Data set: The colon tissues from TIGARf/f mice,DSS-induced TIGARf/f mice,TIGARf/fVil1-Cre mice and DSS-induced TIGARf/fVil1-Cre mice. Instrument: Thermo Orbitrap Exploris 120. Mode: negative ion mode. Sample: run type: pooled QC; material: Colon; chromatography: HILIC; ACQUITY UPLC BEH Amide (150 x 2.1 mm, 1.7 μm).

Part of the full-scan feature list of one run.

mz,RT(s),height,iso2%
1042.3604,386,2.5e4,-
883.2997,386,2.3e4,-
496.1215,386,2.1e4,-
462.0916,386,2.1e4,-
518.1682,386,1.3e5,-
671.2193,386,1.0e5,-
674.1937,386,8.0e4,-
600.1714,386,8.0e4,9
687.1929,386,7.7e4,-
447.1195,386,7.2e4,-
534.1421,386,6.6e4,-
529.1231,386,6.3e4,-
647.1747,386,6.3e4,-
616.1448,386,5.9e4,-
690.1672,386,5.4e4,-
537.1163,386,4.1e4,-
663.1485,386,4.0e4,-
469.1605,386,4.0e4,-
682.1750,386,3.9e4,-
510.0972,386,3.9e4,-
824.2703,386,3.9e4,-
840.2436,386,3.8e4,-
827.2451,386,3.7e4,-
753.2232,386,3.5e4,-
769.1960,386,3.3e4,-
800.2245,386,3.3e4,-
463.0937,386,3.1e4,-
698.1481,386,3.0e4,-
441.1026,386,2.7e4,-
816.1994,386,2.7e4,-
579.1016,386,2.4e4,-
703.1666,386,2.1e4,-
649.1721,386,2.0e4,-
594.1544,386,2.0e4,-
458.0746,387,4.6e4,-
545.0970,387,3.2e4,-
540.0785,388,2.6e4,-
469.0291,390,4.8e4,-
410.9869,390,4.6e4,-
551.0323,390,3.1e4,-
567.0061,390,2.2e4,-
574.9938,390,2.1e4,-
426.9611,390,2.0e4,-
402.9996,391,1.9e4,-
485.0030,391,2.0e4,-
463.0119,391,4.5e4,-
590.9675,391,2.5e4,-
672.9713,391,2.3e4,-
545.0152,391,2.2e4,-
492.9904,391,2.2e4,-
446.0635,395,2.6e4,-
445.1309,395,5.1e4,-
478.0230,401,2.3e4,-
469.1606,401,2.1e4,-
484.0398,401,2.0e4,-
564.1420,402,4.3e4,6
402.0367,402,3.5e4,-
425.1229,402,3.3e4,-
496.1605,402,1.9e4,-
688.2257,406,2.3e4,-
568.2351,409,3.8e4,-
498.3546,410,6.8e4,-
562.1261,410,4.4e4,-
475.0766,410,3.3e4,-
399.0050,410,3.1e4,-
470.3232,410,2.7e4,-
481.0081,410,2.6e4,-
578.1000,410,2.5e4,-
480.1228,410,9.0e4,-
677.2041,410,6.7e4,-
819.2291,410,6.3e4,-
740.1999,410,6.2e4,-
713.1877,410,5.9e4,-
574.1051,410,3.8e4,-
759.2072,410,2.9e4,-
693.1782,410,2.9e4,-
800.3340,410,2.6e4,-
656.1083,410,2.6e4,-
634.1523,410,2.4e4,-
756.1730,410,2.3e4,-
532.0941,410,2.3e4,-
795.1908,410,2.2e4,-
496.0973,410,2.2e4,-
937.2821,410,2.1e4,-
845.2548,410,2.1e4,-
908.2512,410,2.0e4,-
753.1990,410,1.1e5,11
595.2015,410,9.5e4,-
658.1973,410,6.9e4,-
934.3072,410,5.8e4,-
970.2912,410,5.2e4,18
631.1783,410,4.8e4,-
997.3003,410,4.6e4,-
718.3295,410,4.4e4,-
905.2758,410,4.1e4,-
835.2021,410,4.0e4,-
576.7937,410,3.5e4,-
918.2739,410,3.3e4,-
492.1012,410,2.9e4,-
813.2111,410,2.6e4,-
